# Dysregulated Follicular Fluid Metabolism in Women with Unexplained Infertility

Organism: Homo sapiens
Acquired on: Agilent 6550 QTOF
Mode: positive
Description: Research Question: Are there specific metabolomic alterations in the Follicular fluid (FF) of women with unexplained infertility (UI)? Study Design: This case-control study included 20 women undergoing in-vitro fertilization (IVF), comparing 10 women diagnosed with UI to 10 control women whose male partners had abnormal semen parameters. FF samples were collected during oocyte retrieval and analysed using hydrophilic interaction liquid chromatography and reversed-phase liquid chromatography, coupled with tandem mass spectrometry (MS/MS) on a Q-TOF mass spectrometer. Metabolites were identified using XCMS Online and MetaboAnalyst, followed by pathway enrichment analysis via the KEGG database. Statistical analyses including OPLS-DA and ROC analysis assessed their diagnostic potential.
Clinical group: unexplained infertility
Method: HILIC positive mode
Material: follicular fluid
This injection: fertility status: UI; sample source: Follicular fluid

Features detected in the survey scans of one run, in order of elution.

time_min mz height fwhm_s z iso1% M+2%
7.17 166.0517 1.4e4 14 - - -
7.17 337.1603 1.1e4 13 - - -
7.17 153.0740 8.5e3 13 - - -
7.17 332.1592 6.7e3 162 - - -
7.17 362.1630 5.4e3 20 - - -
7.17 315.1263 4.9e3 13 - - -
7.17 263.0749 3.7e3 34 - - -
7.17 238.0727 3.6e3 20 - - -
7.17 323.1667 3.1e3 17 - - -
7.17 172.0968 3.1e3 44 - - -
7.17 540.3466 2.8e3 68 - - -
7.17 285.1348 2.6e3 17 - - -
7.23 191.1010 1.8e4 14 - - -
7.23 186.0747 1.3e4 31 - - -
7.23 130.0491 1.2e4 11 - - -
7.23 305.1437 1.1e4 17 - - -
7.23 206.1371 9.2e3 20 - - -
7.23 366.2021 8.0e3 405 - - -
7.23 707.2161 7.4e3 24 - - -
7.23 199.1055 4.2e3 14 - - -
7.23 253.1460 3.8e3 27 - - -
7.30 111.0431 1.6e4 643 - - -
7.30 247.1376 1.1e4 18 - - -
7.30 518.2721 8.7e3 18 - - -
7.30 219.1318 8.1e3 31 - - -
7.30 453.1576 5.2e3 31 - - -
7.30 215.1011 3.0e3 17 - - -
7.35 200.0907 1.7e4 14 - - -
7.35 322.1495 1.3e4 17 - - -
7.35 184.0966 8.9e3 27 - - -
7.35 241.1008 6.2e3 14 - - -
7.35 348.1272 4.2e3 18 - - -
7.35 304.1376 4.0e3 28 - - -
7.35 475.1766 3.7e3 24 - - -
7.35 229.0913 3.4e3 59 - - -
7.41 398.2034 1.2e4 17 - - -
7.41 245.1490 8.4e3 14 - - -
7.41 411.0871 8.2e3 24 - - -
7.41 395.1129 7.5e3 24 - - -
7.41 309.0994 6.6e3 14 - - -
